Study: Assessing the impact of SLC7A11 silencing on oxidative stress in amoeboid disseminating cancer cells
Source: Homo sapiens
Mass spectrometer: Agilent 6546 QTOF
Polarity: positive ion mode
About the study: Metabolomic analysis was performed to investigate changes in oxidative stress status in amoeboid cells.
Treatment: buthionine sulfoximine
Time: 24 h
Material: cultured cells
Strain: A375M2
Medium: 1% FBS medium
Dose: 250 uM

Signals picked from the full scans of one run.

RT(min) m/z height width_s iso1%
8.86 585.371 7.4e4 6 40
8.86 155.081 6.8e4 6 9
8.93 521.306 1.3e6 4 29
8.93 197.127 1.1e5 5 13
8.95 408.168 4.0e5 5 21
8.95 543.287 6.4e4 5 30
8.98 305.155 6.1e5 4 13
9.01 114.026 1.0e5 12 -
9.03 196.027 2.0e5 9 10
9.03 356.012 5.9e4 10 -
9.05 180.062 8.9e6 9 9
9.05 188.070 7.7e5 5 11
9.05 205.096 2.2e5 5 14
9.05 146.059 1.7e5 5 10
9.05 158.080 1.4e5 5 -
9.05 118.064 1.1e5 5 11
9.05 144.080 1.1e5 5 12
9.05 143.072 7.1e4 5 -
9.05 132.080 7.0e4 5 9
9.05 159.091 6.9e4 5 11
9.05 314.180 6.5e4 7 16
9.05 115.053 5.6e4 5 -
9.05 249.059 5.2e4 5 15
9.05 117.057 5.1e4 5 -
9.05 142.064 4.6e4 5 -
9.06 177.054 2.2e5 9 22
9.06 112.039 6.5e4 11 -
9.08 371.990 2.3e5 11 -
9.10 126.054 2.6e6 12 7
9.10 113.023 1.6e6 12 -
9.10 406.170 2.8e5 5 22
9.10 124.990 1.1e5 11 -
9.11 242.032 2.9e5 7 10
9.11 226.055 1.4e5 12 22
9.11 399.105 1.0e5 11 -
9.11 393.972 7.1e4 6 11
9.15 316.210 6.8e4 4 17
9.21 197.127 8.4e6 5 12
9.21 243.133 8.0e5 5 12
9.21 287.096 1.5e5 4 12
9.21 265.114 1.2e5 5 12
9.21 457.042 5.4e4 6 18
9.21 215.138 5.0e4 5 13
9.21 169.132 4.7e4 6 13
9.21 155.117 4.6e4 5 10
9.26 578.363 7.4e5 5 33
9.26 349.181 6.9e5 5 16
9.26 327.199 5.3e4 5 19
9.28 473.167 5.1e4 14 -
9.31 176.970 6.0e4 22 -
9.35 212.088 3.6e6 6 9
9.36 196.906 9.1e4 23 -
9.36 118.920 6.1e4 22 -
9.36 249.156 5.7e4 10 14
9.36 590.363 5.7e4 6 31
9.38 214.917 1.4e5 23 2
9.41 158.960 6.8e4 22 -
9.48 261.122 1.5e6 4 16
9.48 307.127 8.9e5 5 17
9.48 135.067 4.4e5 4 10
9.48 329.109 2.5e5 4 21
9.48 165.054 1.4e5 5 -
9.48 311.156 1.4e5 5 19
9.48 107.048 9.5e4 5 8
9.48 123.043 9.0e4 4 8
9.48 120.080 5.2e4 4 -
9.48 134.059 5.2e4 4 -
9.48 521.037 4.7e4 4 19
9.50 599.387 7.1e4 6 31
9.50 289.174 6.1e4 5 15
9.51 393.207 7.4e5 4 18
9.51 409.181 5.3e4 4 20
9.55 127.057 3.3e5 11 -
9.56 166.046 2.2e6 7 7
9.56 353.067 3.0e5 7 17
9.56 683.146 1.3e5 5 32
9.56 848.185 5.8e4 5 38
9.56 120.989 5.4e4 7 7
9.58 188.028 8.8e5 8 7
9.58 144.065 3.5e5 9 8
9.58 518.107 1.9e5 6 22
9.58 316.210 1.0e5 5 17
9.60 126.054 4.4e6 11 -
9.60 325.069 8.3e5 9 14
9.60 357.974 1.6e5 10 9
9.60 237.089 9.1e4 10 13
9.60 468.126 8.9e4 9 -
9.60 220.934 7.7e4 11 -
9.60 309.102 6.7e4 10 21
9.60 281.079 4.4e4 9 15
9.61 309.091 2.8e5 9 26
9.61 138.022 1.9e5 11 -
9.61 221.112 1.8e5 10 -
9.61 379.955 7.1e4 11 11
9.61 343.986 5.6e4 10 9
9.63 477.228 1.2e5 6 26
9.63 182.011 7.1e4 12 8
9.65 407.186 4.5e4 5 18
9.70 696.534 1.2e5 4 46
9.70 289.174 4.5e4 5 -
9.71 261.122 1.8e6 5 17
9.71 329.109 8.5e5 5 17
9.71 307.127 7.7e5 5 17
9.71 135.067 4.7e5 5 9
9.71 107.048 1.1e5 5 -
9.71 165.053 1.1e5 5 -
9.71 311.156 9.0e4 5 -
9.71 123.043 6.4e4 5 -
9.71 134.059 5.3e4 5 -
9.71 521.037 4.4e4 5 18
9.73 437.233 7.1e5 5 20
9.73 432.278 9.3e4 5 23
9.73 229.063 8.2e4 9 11
9.73 130.158 6.6e4 6 11
9.76 348.157 5.5e6 10 18
9.76 227.101 1.2e6 11 12
9.76 169.096 3.0e5 11 11
9.76 122.062 1.6e5 11 6
9.76 275.068 1.0e5 11 14
9.76 155.080 5.6e4 8 12
9.76 128.070 5.5e4 11 8
9.76 265.189 4.9e4 4 17
9.78 370.138 6.3e5 11 16
9.78 199.106 2.1e5 11 12
9.80 197.127 5.8e6 5 12
9.80 243.132 4.2e5 6 13
9.80 265.114 4.1e5 6 13
9.80 611.481 1.3e5 6 34
9.80 362.239 1.2e5 5 19
9.80 199.070 1.1e5 11 -
9.80 287.096 8.6e4 5 15
9.80 249.083 8.5e4 11 12
9.80 669.487 6.6e4 6 37
9.80 153.065 5.2e4 11 11
9.80 392.120 4.5e4 10 20
9.81 181.096 1.7e6 10 10
9.81 229.099 7.0e5 5 10
9.81 558.183 4.7e5 12 27
9.81 275.104 4.2e5 5 14
9.81 521.254 1.9e5 6 27
9.81 580.164 1.3e5 11 32
9.81 133.031 7.1e4 6 -
9.83 113.022 1.1e5 53 -
9.85 311.156 1.5e5 7 19
9.85 243.168 6.9e4 8 14
9.86 289.174 1.0e5 9 15
9.91 481.259 7.6e5 5 21
9.91 476.303 1.5e5 5 24
9.93 174.184 5.5e4 5 14
9.96 180.062 2.2e5 38 9
9.98 619.411 5.1e4 5 33
10.00 565.280 2.9e5 5 27
10.00 491.123 1.3e5 5 25
10.05 212.088 8.1e5 5 10
10.08 525.285 8.0e5 5 24
10.08 520.329 1.5e5 5 27
10.08 541.258 4.5e4 4 23
10.10 703.409 8.9e4 5 44
10.11 416.225 4.7e4 5 -
10.13 604.350 4.8e4 5 31
10.15 609.305 3.3e5 5 30
10.21 491.124 2.7e5 5 24
10.21 333.146 6.4e4 5 18
10.21 513.105 5.9e4 5 21
10.23 569.311 7.4e5 5 27
10.23 564.355 1.7e5 5 32
10.23 416.225 5.8e4 5 26
10.25 181.096 1.0e6 5 10
10.25 229.099 8.4e5 5 13
10.25 297.086 6.0e5 5 12
10.25 275.104 3.1e5 5 15
10.25 475.322 1.4e5 5 28
10.25 133.031 5.6e4 5 -
10.25 295.124 5.4e4 4 15
10.26 653.331 3.0e5 5 30
10.26 648.376 7.4e4 5 31
10.28 319.068 5.4e4 7 11
10.28 414.128 5.2e4 5 21
10.31 101.070 1.1e5 5 -
10.31 318.140 8.1e4 5 14
10.31 579.234 4.9e4 4 -
10.31 112.111 4.7e4 5 10
10.33 211.143 1.2e7 6 14
10.33 257.148 2.1e6 6 15
10.33 143.080 8.9e5 5 7
10.33 301.111 3.9e5 5 15
10.33 155.080 2.8e5 6 9
10.33 279.129 1.9e5 6 15
10.33 115.086 9.1e4 5 7
10.33 229.153 8.8e4 5 15
10.33 169.096 7.7e4 5 -
10.33 471.057 7.3e4 6 17
10.33 183.148 4.6e4 6 12
10.33 113.070 4.4e4 5 -
10.35 613.337 5.5e5 5 31
10.35 629.310 4.9e4 5 27
10.36 608.381 1.5e5 5 34
10.36 333.146 6.2e4 7 22
10.36 318.163 6.0e4 5 33
10.38 575.126 6.8e4 5 29
10.40 697.357 2.5e5 5 32
10.40 360.173 8.6e4 5 36
10.40 692.402 5.7e4 6 38
10.45 491.123 1.1e5 6 24
10.46 211.143 1.0e7 5 14
10.46 257.148 1.7e6 5 14
10.46 169.096 1.1e6 5 9
10.46 126.054 8.7e5 6 7
10.46 155.080 6.9e5 5 8
10.46 301.111 2.0e5 4 16
10.46 279.129 1.6e5 6 16
10.46 229.153 7.8e4 6 17
10.46 113.070 7.6e4 5 -
10.46 127.086 7.5e4 5 9
10.46 471.057 6.2e4 5 15
10.48 657.363 4.3e5 5 32
10.48 652.407 1.3e5 5 31
10.48 340.176 9.0e4 5 32
10.50 453.340 5.1e4 4 26
10.51 475.322 3.2e5 4 29
10.51 741.383 1.9e5 5 36
10.51 382.186 6.9e4 5 43
10.55 214.916 1.4e5 124 -
10.55 523.269 4.5e4 8 56
10.56 176.970 7.7e4 24 -
10.56 390.879 5.8e4 16 -
10.58 196.906 1.1e5 67 -
10.58 158.959 8.1e4 25 -
10.58 118.920 7.3e4 27 -
10.60 701.388 3.3e5 5 35
10.60 362.189 9.0e4 6 47
10.60 696.433 8.4e4 5 37
10.61 785.409 1.2e5 5 45
10.61 404.199 8.1e4 6 40
10.61 545.282 5.9e4 8 56
10.70 384.202 1.3e5 5 42
10.70 745.414 1.2e5 5 38
10.70 567.295 1.1e5 7 54
10.71 120.055 8.3e4 7 8
10.73 426.212 8.6e4 6 42
10.73 829.434 6.9e4 5 38
10.76 589.308 1.4e5 7 56
10.76 586.830 5.3e4 7 51
10.80 406.214 8.6e4 5 45
10.80 789.440 5.9e4 5 36
10.81 448.225 7.3e4 5 38
10.83 611.321 1.5e5 6 60
10.83 608.843 6.5e4 6 63
10.86 372.120 8.4e5 14 17
10.86 394.102 4.9e5 8 19
10.88 348.114 7.6e5 4 15
10.88 633.334 1.4e5 6 61
10.88 630.856 6.8e4 6 61
10.88 428.228 4.7e4 5 48
10.90 355.061 2.0e5 6 25
10.91 318.140 9.4e4 6 19
10.93 211.143 8.3e6 5 13
10.93 279.130 9.6e5 6 14
10.93 169.096 9.4e5 5 9
10.93 257.148 8.2e5 5 14
10.93 126.054 6.5e5 6 7
10.93 155.080 5.1e5 5 9
10.93 230.046 7.9e4 13 14
10.93 113.070 5.7e4 5 -
10.93 416.083 4.9e4 6 16
10.95 301.111 2.4e5 5 17
10.95 655.346 1.1e5 8 67
10.95 127.085 6.3e4 5 -
10.95 652.869 5.1e4 8 70
10.95 835.373 4.7e4 4 -
11.00 677.359 1.3e5 6 62
11.00 674.881 5.8e4 6 79
11.01 326.115 1.9e5 15 21
11.03 285.129 5.9e4 5 13
11.05 699.372 1.0e5 6 66
11.05 300.335 8.7e4 6 21
11.05 701.488 5.4e4 5 42
11.05 696.895 4.7e4 6 74
11.08 721.385 6.4e4 7 75
11.13 211.143 9.3e6 6 13
11.13 279.129 1.0e6 6 14
11.13 257.148 7.1e5 6 14
11.13 143.080 6.3e5 6 7
11.13 301.111 4.7e5 4 15
11.13 126.054 3.3e5 6 7
11.13 155.080 2.0e5 6 8
11.13 835.373 1.1e5 4 46
11.13 169.096 1.1e5 6 10
11.13 101.070 7.4e4 6 -
11.13 557.251 7.3e4 4 31
11.13 579.233 6.4e4 4 30
11.13 115.086 6.3e4 6 8
11.13 416.083 6.2e4 5 -
11.13 471.057 4.7e4 6 16
11.13 857.355 4.5e4 4 40
11.15 372.120 4.4e5 5 18
11.15 394.101 3.0e5 5 21
11.15 348.114 1.6e5 5 19
11.15 326.114 1.6e5 5 18
11.18 430.240 8.1e4 5 25
11.18 285.129 6.4e4 5 15
11.20 195.111 9.4e4 5 16
11.20 277.114 9.2e4 6 12
11.31 273.165 4.9e4 9 15
11.43 309.124 8.3e5 5 17
11.43 353.114 2.9e5 6 20
11.43 331.106 2.2e5 5 20
11.43 174.057 1.3e5 6 10
11.43 160.041 1.3e5 5 7
11.43 128.052 8.2e4 5 -
11.43 375.095 7.5e4 5 24
11.43 253.129 4.8e4 5 18
11.50 352.124 2.3e5 5 28
11.50 132.079 7.9e4 5 -
11.51 188.069 3.9e5 5 13
11.51 330.142 2.6e5 5 21
11.51 284.137 1.7e5 5 23
11.51 146.059 7.2e4 5 -
11.51 118.064 5.2e4 5 -
11.51 158.082 4.9e4 5 15
11.51 144.079 4.7e4 5 -
11.53 335.100 1.0e5 12 24
11.58 349.140 5.9e4 5 18
11.65 382.101 1.2e6 6 18
11.65 360.120 8.8e5 6 17
11.65 741.213 7.2e4 4 36
11.65 261.088 5.2e4 6 -
11.70 352.124 1.2e6 5 20
11.70 188.069 4.6e5 5 12
11.70 284.137 4.1e5 5 19
11.70 330.142 3.3e5 5 21
11.70 132.080 1.2e5 5 11
11.70 158.082 9.1e4 5 -
11.70 146.059 9.0e4 5 -
11.70 144.079 6.0e4 5 -
11.71 245.127 4.1e6 5 17
11.71 291.131 9.7e5 5 17
11.71 119.072 7.1e5 5 9
11.71 299.108 2.9e5 5 16
11.71 313.113 2.8e5 5 18
11.71 118.064 2.8e5 5 -
11.71 130.064 1.0e5 6 12
11.71 103.053 7.6e4 5 -
11.71 335.095 6.2e4 5 -
11.71 117.056 5.6e4 6 -
11.71 104.048 5.2e4 5 -
12.03 427.092 1.3e5 5 22
12.10 353.218 6.3e4 4 26
12.21 245.126 4.1e6 6 17
12.21 313.112 1.4e6 6 17
12.21 119.071 7.4e5 6 9
12.21 291.130 4.9e5 6 17
12.21 118.063 2.2e5 6 -
12.21 335.094 7.1e4 6 18
12.21 103.053 5.8e4 6 -
12.21 126.053 5.2e4 8 -
12.21 104.048 5.1e4 6 -
12.21 130.063 5.1e4 6 11
12.48 399.195 4.5e4 5 21
12.56 229.138 6.0e4 5 -
12.58 367.233 9.5e4 5 29
13.56 346.255 4.8e4 5 23
13.63 328.160 2.4e5 6 22
13.70 357.084 8.8e5 4 18
13.70 160.041 2.1e5 5 7
13.70 176.069 1.6e5 6 14
13.70 691.179 1.2e5 4 40
13.70 198.050 8.1e4 4 13
13.70 335.102 6.9e4 5 17
13.70 114.036 6.5e4 5 7
13.70 379.066 4.5e4 6 20
13.73 507.147 1.7e5 5 25
13.73 485.165 8.3e4 5 27
13.78 493.011 6.0e4 6 17
13.81 398.128 9.1e4 6 24
13.92 197.126 5.3e4 6 14
14.05 471.216 7.6e4 10 26
14.18 186.220 7.6e4 6 16
14.60 648.222 6.4e5 4 39
14.60 608.230 1.5e5 5 34
14.60 626.240 1.1e5 6 40
14.60 664.195 1.0e5 4 32
14.60 643.266 4.9e4 6 32
14.67 197.126 6.7e4 5 11
14.72 523.175 8.7e4 5 26
14.82 406.199 1.4e5 5 31
14.85 320.255 5.3e4 5 15
14.87 366.139 7.2e4 5 22
14.98 211.142 6.5e4 6 14
15.02 257.134 7.9e4 7 16
15.03 213.144 7.5e4 6 11
15.03 313.355 4.5e4 11 24
15.07 355.366 6.9e5 8 24
15.07 338.339 7.7e4 8 26
15.08 523.176 5.5e5 5 27
15.08 539.149 5.4e4 5 31
15.22 339.371 2.5e6 8 29
15.23 322.344 3.7e5 7 25
15.27 505.331 5.3e4 14 26
15.32 523.176 4.7e4 5 30
